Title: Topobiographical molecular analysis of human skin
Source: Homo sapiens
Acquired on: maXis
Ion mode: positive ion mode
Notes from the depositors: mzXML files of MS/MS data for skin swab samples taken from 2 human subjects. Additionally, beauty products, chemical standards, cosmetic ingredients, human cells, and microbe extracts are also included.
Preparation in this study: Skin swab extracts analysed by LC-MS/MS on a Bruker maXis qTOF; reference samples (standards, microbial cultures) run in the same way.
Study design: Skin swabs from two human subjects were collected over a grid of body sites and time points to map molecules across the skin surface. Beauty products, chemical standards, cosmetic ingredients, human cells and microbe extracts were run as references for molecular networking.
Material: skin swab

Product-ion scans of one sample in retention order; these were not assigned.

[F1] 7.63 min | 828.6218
30-100%: 309.2789. 10-30%: 310.2809 811.5731 812.5823. 0-10%: 97.0991 133.0845 173.1555 177.1117 379.3151 397.2431.

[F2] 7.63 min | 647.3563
30-100%: 527.3925 528.3950. 10-30%: 142.9400 239.0853 337.1013 379.3130 625.4288 636.9502 645.4164 645.4568.

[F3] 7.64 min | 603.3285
30-100%: 142.9366 285.2779 327.2042 337.0987 483.3639 484.3652 523.4168 524.4267 535.3344 600.4907.

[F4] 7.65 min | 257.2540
30-100%: 103.0752 111.0796 117.0919 121.1031 145.1205 159.1369 163.0763 163.1479 173.1511 201.1824.

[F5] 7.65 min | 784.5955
30-100%: 309.2788. 10-30%: 310.2803 767.5522. 0-10%: 95.0843 123.1169 133.0886 135.1176 311.2838 441.3539 768.5520.

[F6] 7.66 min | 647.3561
30-100%: 142.9392 239.0885 527.3891 528.3955 644.4197. 10-30%: 250.1187 265.1002 567.4445 602.4150 625.4337.

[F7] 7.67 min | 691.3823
30-100%: 571.4209 572.4233. 10-30%: 142.9373 393.2850 573.4181 589.4279 590.4334 591.4315 611.4177 689.4769.

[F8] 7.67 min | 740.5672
30-100%: 309.2794. 10-30%: 310.2817 723.5251 724.5269. 0-10%: 109.1027 133.0852 135.1160 311.2799 365.1366 736.3943.

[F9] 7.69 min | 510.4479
30-100%: 493.4123 494.4115. 10-30%: 133.0854 177.1128 283.1759 299.2951. 0-10%: 195.1209 221.1361 265.1618 343.3195.

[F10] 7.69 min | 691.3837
30-100%: 309.2805 571.4178. 10-30%: 146.0948 391.2737 572.4150 573.4219 590.4349 611.4737 679.4988 689.4606.

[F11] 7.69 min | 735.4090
30-100%: 615.4427 616.4511 635.4624. 10-30%: 309.1298 309.2779 347.2520 365.1419 571.4163 633.4493 634.4533.

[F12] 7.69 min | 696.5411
30-100%: 309.2786 679.4991. 10-30%: 310.2803 680.5030. 0-10%: 133.0854 221.1373 265.1640 309.1873 681.5090 693.3685.

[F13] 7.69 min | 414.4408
30-100%: 396.4185 397.4272. 10-30%: 222.1792 344.6708 374.2596 378.4105 394.3649 398.4156 411.3206 412.3091.

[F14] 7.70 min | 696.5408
30-100%: 309.2782 679.4980. 10-30%: 310.2816 680.4981 681.5046. 0-10%: 177.1648 291.2692 311.2849 323.8447 693.4576.

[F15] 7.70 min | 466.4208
30-100%: 239.1487 449.3844 450.3857. 10-30%: 133.0855 177.1103 221.1364 299.2966 451.3855. 0-10%: 213.1122 267.1729.

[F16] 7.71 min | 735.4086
30-100%: 365.1371 615.4427 616.4419. 10-30%: 337.0997 395.2723 573.3851 633.4614 634.4604 732.5005 732.6215.

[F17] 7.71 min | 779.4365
30-100%: 138.0570 222.1971 396.3745 406.2721 659.4766 660.4719 677.4852 678.4785 699.5201 777.5109.

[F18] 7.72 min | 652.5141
30-100%: 309.2786 337.1045. 10-30%: 310.2824 338.1046 635.4725 636.4812. 0-10%: 133.0861 177.1117 209.1554 441.3566.

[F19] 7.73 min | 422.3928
30-100%: 195.1233 405.3562. 10-30%: 133.0850 406.3610. 0-10%: 107.0722 151.0983 177.1122 177.1595 196.1253 299.2965.

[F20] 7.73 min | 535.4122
30-100%: 526.8887 527.3871 527.8884 529.8663. 10-30%: 146.0924 177.1131 518.3742 524.7812 529.3580 530.3602.

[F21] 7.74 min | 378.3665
30-100%: 133.0852 151.0961 361.3325. 10-30%: 185.0077 339.1783 357.1899 361.3791 362.3386. 0-10%: 241.0703 299.2920.

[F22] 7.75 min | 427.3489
30-100%: 93.0706 137.0914 142.0829 195.0197 195.1363 217.1579 237.1860 411.3608 412.3606 424.3256.

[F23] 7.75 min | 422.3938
30-100%: 195.1226 405.3577 406.3589. 10-30%: 121.1007 151.0994 190.8222 203.1747 212.2491 340.2928 385.2355.

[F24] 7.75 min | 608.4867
30-100%: 309.2783. 10-30%: 133.0868 310.2827 591.4447 592.4471 593.4470 605.4105. 0-10%: 279.2305 280.2347 322.2221.

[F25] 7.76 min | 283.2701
30-100%: 135.1171 139.1116 149.1320 247.2420 265.2524. 10-30%: 121.1007 153.1284 163.1484 177.1647 195.1729.

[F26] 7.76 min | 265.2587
30-100%: 97.1024 109.1015 121.0988 135.1185 149.1320 151.1568 163.1484 191.1774 247.2413. 10-30%: 178.1687.

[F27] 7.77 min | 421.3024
30-100%: 339.2862. 10-30%: 185.1413 340.2896 365.3199 383.3322 384.3293 401.3376 419.3141. 0-10%: 149.0267 366.3243.

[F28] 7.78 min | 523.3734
30-100%: 309.2787 521.3440. 10-30%: 125.0966 211.0951 267.1169 310.2795 503.4025 504.3870 505.3941 520.3635.

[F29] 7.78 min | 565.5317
30-100%: 247.2420 265.2526 283.2637. 10-30%: 199.1674 248.2460 266.2563 284.2660 309.2750 529.4976 548.5058.

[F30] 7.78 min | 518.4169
30-100%: 245.1382 309.2787 313.2729 483.3666. 10-30%: 227.1259 243.1238 246.1420 314.2731 481.3593 503.3924.

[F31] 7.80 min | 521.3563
30-100%: 227.1270 245.1393 246.1452 313.2702 483.3633 484.3720. 10-30%: 228.1282 309.2778 310.2835 314.2744.

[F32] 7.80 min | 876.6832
30-100%: 133.0883 149.1336 485.3032 859.6320 860.6394. 10-30%: 125.0154 251.1496 285.2092 323.1615 549.3007.

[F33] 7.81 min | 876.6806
30-100%: 117.0910 133.0863 177.1124 859.6368 860.6298. 10-30%: 109.0999 313.3098 357.3367 365.1334 397.2358.

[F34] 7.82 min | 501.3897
30-100%: 227.1280 245.1387 313.2740 314.2766 483.3658. 10-30%: 125.0953 228.1310 246.1418 481.3537 484.3711.

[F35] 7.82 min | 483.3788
30-100%: 171.1031 189.1096 481.3600. 10-30%: 127.1497 225.1109 235.1389 277.2870 433.3755 465.3734 466.3470.

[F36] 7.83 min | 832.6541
30-100%: 815.6097. 10-30%: 133.0849 177.1100 309.1953 313.3113 357.3390 523.3576 816.6103 817.6081 830.5806.

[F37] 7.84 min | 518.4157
30-100%: 227.1275 245.1384 313.2739 483.3680 484.3705. 10-30%: 314.2788. 0-10%: 125.0978 228.1329 243.1217 481.3534.

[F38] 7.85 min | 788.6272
30-100%: 133.0862 771.5802 772.5845. 10-30%: 177.1132 265.1660 313.3100 353.2173 357.3326 365.1343 397.2406.

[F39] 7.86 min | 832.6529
30-100%: 177.0933 309.2467 357.2073 395.2984 491.2607 521.3510 523.3596 816.6065 817.5962 831.1254.

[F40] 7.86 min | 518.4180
30-100%: 227.1261 245.1391 313.2718 483.3671 484.3683. 10-30%: 119.0875 125.0955 228.1262 485.3795 499.3679.

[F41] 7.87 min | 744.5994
30-100%: 727.5566 728.5562. 10-30%: 133.0865 173.1493 177.1089 221.1383 265.1639 309.1893 729.5547 741.3923.

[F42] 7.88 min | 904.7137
30-100%: 117.0889 173.1541 231.1961. 10-30%: 115.1127 119.0918 162.1278 207.1044 289.2425 887.6679 902.5945.

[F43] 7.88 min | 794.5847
30-100%: 295.2348 359.3109 365.1357 385.9657 449.3268 578.3899 741.5926 790.6238 791.5176 791.6016.

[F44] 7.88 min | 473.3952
30-100%: 455.3733 456.3762. 10-30%: 217.1437 313.2737 314.2761. 0-10%: 95.0865 218.1507 239.2379 309.2781 413.3801.

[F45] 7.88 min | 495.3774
30-100%: 93.0687 135.1268 177.1118 199.0777 217.1521 416.2106 441.3840 457.3787 477.3589 493.3275.

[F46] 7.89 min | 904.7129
30-100%: 115.1108 117.0897 173.1526 195.1586 231.1951 289.2419 449.3221 497.3698 888.6634 902.5717.

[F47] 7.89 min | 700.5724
30-100%: 683.5299 684.5338. 10-30%: 133.0858 163.0741 177.1118 309.1921 313.3121 343.1565 357.3346 429.2794.

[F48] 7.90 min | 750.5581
30-100%: 231.1922 365.1319 385.8056 421.3452 714.4993 744.0746 746.5959 747.4719 747.5895 748.6037.

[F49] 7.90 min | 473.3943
30-100%: 313.2727 455.3730. 10-30%: 161.1337 217.1414 239.2361 439.3563 456.3738. 0-10%: 94.0727 143.1087 453.3319.

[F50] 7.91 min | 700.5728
30-100%: 683.5316 684.5313. 10-30%: 133.0871 177.1128 221.1389 313.3097 357.3363 459.2830 685.5306. 0-10%: 309.1920.

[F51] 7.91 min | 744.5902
30-100%: 744.5826. 10-30%: 174.1554 200.1621 215.0244 247.1858 327.1914 727.5566 728.5560. 0-10%: 217.1638 337.1039.

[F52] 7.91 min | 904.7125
30-100%: 99.0821 115.1102 121.1007 173.1507 231.1940 232.2000 445.2227 501.3017 887.6559 902.6869.

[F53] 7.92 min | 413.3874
30-100%: 395.3690 396.3687 411.3607. 10-30%: 131.0856 157.1017 159.1160 201.1572 215.1810 275.2844 396.4165.

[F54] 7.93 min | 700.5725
30-100%: 133.0857 683.5285 684.5306. 10-30%: 111.1194 177.1142 221.1358 225.2541 265.1684 353.2169 357.3371.

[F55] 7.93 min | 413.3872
30-100%: 395.3665 411.3607. 10-30%: 91.0548 95.0858 105.0708 131.0843 201.1645 255.2098 350.1776 396.3657.

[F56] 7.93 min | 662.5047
30-100%: 145.1212 217.1787 327.2201 365.1362 641.5109 642.5146 658.5397 659.5409 660.4527 660.5318.

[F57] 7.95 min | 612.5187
30-100%: 595.4778 596.4836. 10-30%: 133.0854 177.1128 313.3090 371.2264. 0-10%: 265.1654 309.1902 357.3357 358.3389.

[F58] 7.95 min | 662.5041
30-100%: 140.1157 313.2102 327.2417 333.2962 338.3181 579.4597 598.3747 641.5107 658.5219 659.5422.

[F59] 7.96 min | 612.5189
30-100%: 595.4775 596.4841. 10-30%: 133.0860 177.1130 313.3100 371.2270. 0-10%: 221.1369 265.1664 357.3373 597.4830.

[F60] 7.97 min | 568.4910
30-100%: 551.4510 552.4544. 10-30%: 133.0845 313.3103 327.2000. 0-10%: 177.1133 328.2078 357.3382 358.3397 553.4576.

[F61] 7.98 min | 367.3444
30-100%: 365.1354. 0-10%: 105.0690 109.1012 133.1025 157.1023 159.1205 173.1332 241.1993 243.1027 247.2433.

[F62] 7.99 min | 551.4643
30-100%: 133.0852 177.1106 265.1596 283.1741 313.3055 327.2003. 10-30%: 221.1435 269.2843 357.3286 377.3199.

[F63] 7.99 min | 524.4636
30-100%: 507.4260 508.4295. 10-30%: 283.1752 313.3093. 0-10%: 133.0864 177.1126 221.1377 314.3121 357.3345 509.4305.

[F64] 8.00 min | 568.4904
30-100%: 551.4509 552.4554. 10-30%: 133.0857 177.1121 313.3094 327.2001. 0-10%: 221.1380 265.1652 357.3389 553.4564.

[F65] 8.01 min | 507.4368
30-100%: 133.0852 177.1103 225.2579 283.1752 505.3485. 10-30%: 155.1813 169.1980 178.1171 195.1210 221.1386.

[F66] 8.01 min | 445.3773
30-100%: 119.0872 163.1472 191.1025 269.1903 287.1960 391.3335 409.3441 413.3406 427.3565. 10-30%: 273.1789.

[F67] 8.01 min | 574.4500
30-100%: 93.0687 105.0716 112.0814 119.0897 132.0864 257.0955 337.1017 365.1230 427.3701 537.0078.

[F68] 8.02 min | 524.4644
30-100%: 507.4259. 10-30%: 133.0859 283.1753 508.4286. 0-10%: 177.1129 221.1373 225.2587 313.3109 357.3349 509.4290.

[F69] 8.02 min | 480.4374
30-100%: 463.3992. 10-30%: 239.1497 464.4025. 0-10%: 133.0862 177.1130 221.1389 269.2805 313.3105 357.3366 465.4059.

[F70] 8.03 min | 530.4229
30-100%: 133.0846 163.1192 177.1171 229.1424 239.1544 245.1385 327.2899 337.2731 373.2256 497.3907.

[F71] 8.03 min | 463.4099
30-100%: 133.0851 177.1114 239.1495 313.3076. 10-30%: 111.1194 127.1484 151.0967 195.1195 240.1493 383.3098.

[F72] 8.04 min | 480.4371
30-100%: 463.3998. 10-30%: 133.0865 239.1492 464.4029. 0-10%: 177.1118 221.1352 240.1522 313.3102 357.3369 465.4076.

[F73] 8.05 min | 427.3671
30-100%: 109.0993 133.1030 137.1322 205.1972 207.1761 219.1374 223.1687 303.2322 408.3669 425.3732.

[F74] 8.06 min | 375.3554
30-100%: 133.0851 151.0972. 10-30%: 111.1164 127.1453 152.0986 353.2317. 0-10%: 134.0889 155.1764 313.3138 322.1975.

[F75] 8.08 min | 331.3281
30-100%: 149.0597. 10-30%: 105.0330 107.0698. 0-10%: 111.0817 150.0606 250.2084 277.2209 283.1915 329.2353.

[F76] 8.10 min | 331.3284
30-100%: 149.0598. 10-30%: 105.0341 106.0357 107.0679 150.0629. 0-10%: 95.0839 245.2360 272.1627 290.1665 312.0361.

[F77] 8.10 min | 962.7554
30-100%: 115.1131 173.1554 174.1528 231.1981 365.1553 405.3188 459.3206 506.3401 529.2836 945.7098.

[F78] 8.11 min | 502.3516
30-100%: 405.3573 459.3240. 10-30%: 105.0736 209.1177 406.3596 460.3238 461.3300 465.3577 499.3736 500.3810.

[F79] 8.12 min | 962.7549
30-100%: 97.1070 161.0688 173.1525 231.1967 292.2123 427.3454 505.3459 623.3347 624.3330 946.7065.

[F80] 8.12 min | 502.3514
30-100%: 405.3565 406.3599. 10-30%: 195.1225 209.1171 210.1253 459.3214 465.3531 483.3655 499.3690 500.3761.

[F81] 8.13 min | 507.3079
30-100%: 427.3384 428.3380. 10-30%: 135.1198 429.3427 463.3572 505.2462 505.3495. 0-10%: 191.1243 279.2404 464.3372.

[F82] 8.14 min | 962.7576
30-100%: 115.1115 173.1535 262.1794 286.1500 291.2149 481.3864 493.3570 909.6769 945.7220 959.6384.

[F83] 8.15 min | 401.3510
30-100%: 291.2686 383.3308. 10-30%: 95.0860 121.0998 133.1036 145.1006 173.1310 175.1115 292.2677 365.3153.

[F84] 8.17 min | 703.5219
30-100%: 365.1359. 10-30%: 366.1418 700.5174. 0-10%: 141.1295 144.0784 312.2985 337.1019 356.3474 401.2304 700.4825.

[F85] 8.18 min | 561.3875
30-100%: 156.0692 185.0144 186.1275 197.1273 201.1620 259.1366 337.1016 341.2282 393.2180 559.4604.

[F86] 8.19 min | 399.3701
30-100%: 95.0858 131.0854 155.0574 177.1281 217.1931 273.2210 381.3502 382.3535 383.3442 397.3209.

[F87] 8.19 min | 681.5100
30-100%: 337.1049 365.1355. 10-30%: 338.1088 366.1392. 0-10%: 124.0857 133.0876 367.1395 603.4585 672.9768 679.4753.

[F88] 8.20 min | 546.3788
30-100%: 449.3813 450.3910 466.4082 467.4122. 10-30%: 119.0853 186.1247 337.0924 506.8725. 0-10%: 221.1385 263.1591.

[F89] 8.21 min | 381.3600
30-100%: 105.0695 133.1011 145.1010 147.1164 159.1150 173.1351 199.1485 201.1613 241.1939 261.2611.

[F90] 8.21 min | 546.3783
30-100%: 449.3801 450.3877 466.4087. 10-30%: 133.0866 239.1491 467.4106. 0-10%: 122.1070 169.9022 384.3659 399.2692.

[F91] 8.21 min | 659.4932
30-100%: 95.0859 133.0851 177.1052 313.2780 314.2774 467.3729 576.3929 656.4659 657.4565 657.4872.

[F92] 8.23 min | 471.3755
30-100%: 125.0999 181.1525 185.1360 196.1403 314.2878 356.1859 468.4141 469.3327 469.3660 469.4183.

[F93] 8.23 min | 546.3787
30-100%: 449.3817 450.3841. 10-30%: 239.1510 466.4062 467.4074. 0-10%: 311.2873 441.1571 451.3874 532.4701 543.3841.

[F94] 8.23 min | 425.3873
30-100%: 105.0701 107.0832 121.1000 133.1026 191.1795 203.1813 207.1736 245.2289 341.1987 407.3639.

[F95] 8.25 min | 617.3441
30-100%: 133.0885 142.9378 497.3802 606.9360 607.4427 615.4659. 10-30%: 131.0693 239.0857 336.2588 609.9293.

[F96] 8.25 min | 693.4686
30-100%: 212.1015 377.2233 398.2219 416.2401 471.3693 472.3645 643.4035 655.4692 691.4535 691.5016.

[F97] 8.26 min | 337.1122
30-100%: 298.3096. 10-30%: 109.0293 189.0959 299.3125 301.2815.

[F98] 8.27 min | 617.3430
30-100%: 133.0884 177.1121 221.1367 232.1293 497.3792 513.3842 606.9380 607.4410 609.9213 615.4487.

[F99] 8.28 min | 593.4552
30-100%: 515.3908. 10-30%: 133.0857 510.4385 516.3947 584.9271 585.4307. 0-10%: 177.1160 493.4064 511.4397 585.9337.

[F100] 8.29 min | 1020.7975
30-100%: 117.0911 173.1537 209.1151 218.0760 231.1982 239.1375 349.1999 410.3499 531.3694 1003.7592.

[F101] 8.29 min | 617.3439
30-100%: 109.1061 127.1206 130.0787 142.9377 210.1140 227.2160 254.1360 310.2685 497.3855 615.4517.

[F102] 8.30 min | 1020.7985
30-100%: 117.0883 173.1522 231.1941 233.1736 289.2349 290.2363 571.3871 593.2209 1005.7706 1006.7515.

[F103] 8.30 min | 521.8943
30-100%: 173.1530 510.8887 511.3978 513.3687 513.8718 519.4045 519.9056. 10-30%: 115.1122 231.1951 511.8976.

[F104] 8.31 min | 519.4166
30-100%: 173.1519 510.8939 511.3929 513.3683. 10-30%: 175.1324 269.7184 298.7418 511.8952 513.8706 514.3666.

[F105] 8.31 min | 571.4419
30-100%: 133.0864 296.1956 493.4085 562.9101 563.4119 563.9130 564.7151 565.3896. 10-30%: 177.1158 211.2597.

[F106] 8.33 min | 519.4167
30-100%: 173.1538 510.8903 511.3940 513.3683. 10-30%: 115.1113 215.1761 231.1971 347.2760 511.8976 513.8702.

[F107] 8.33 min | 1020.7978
30-100%: 173.1520 233.1723 1003.7493. 10-30%: 117.0954 137.1358 269.1404 497.3122 512.2765 592.5239 1005.7468.

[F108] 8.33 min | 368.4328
30-100%: 366.1382. 10-30%: 138.1364. 0-10%: 107.0845 159.1468 177.1647 271.3204 321.2737 366.3264 366.4066.

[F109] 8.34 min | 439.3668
30-100%: 105.0308 123.1176 131.0874 133.0983 147.1227 149.0996 163.0766 185.0927 242.2158 301.2159.

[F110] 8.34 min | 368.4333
30-100%: 366.1369. 0-10%: 123.1154 133.0983 141.9787 173.0551 173.1389 227.1230 243.0892 263.2721 318.2019.

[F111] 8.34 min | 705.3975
30-100%: 365.1370 585.4351 586.4341. 10-30%: 195.0585 265.1009 361.2766 366.1405 541.4017 587.4238 703.5087.

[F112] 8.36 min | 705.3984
30-100%: 365.1351 585.4341 586.4381. 10-30%: 142.9398 163.0754 309.1347 366.1333 542.4072 703.4999. 0-10%: 405.2894.

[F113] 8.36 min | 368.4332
30-100%: 366.1359. 10-30%: 344.1098 357.9780. 0-10%: 97.0639 105.0695 178.0125 216.1805 244.1101 257.1305 365.1312.

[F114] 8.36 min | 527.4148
30-100%: 133.0875 493.3878 518.8884 519.3920 519.8932 521.3561 524.8652 525.3981. 10-30%: 255.1544 524.4041.

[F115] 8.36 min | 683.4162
30-100%: 603.4437 604.4472. 10-30%: 366.1372 605.4504. 0-10%: 149.1360 338.1019 339.1048 365.1375 598.5035 651.4897.

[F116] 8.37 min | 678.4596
30-100%: 337.1060 365.1357 598.4854. 10-30%: 338.0994 366.1425 581.4597 599.4912 603.4449. 0-10%: 600.4969 675.4777.

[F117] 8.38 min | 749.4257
30-100%: 173.1530 629.4597. 10-30%: 231.1933 233.1736 243.1741 367.2767 630.4610 647.4644 648.4697 649.4653.

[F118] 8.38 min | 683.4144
30-100%: 603.4413 604.4507. 10-30%: 258.1581 337.1067 366.1353 430.2505 599.4781 605.4492 680.5120. 0-10%: 367.1450.
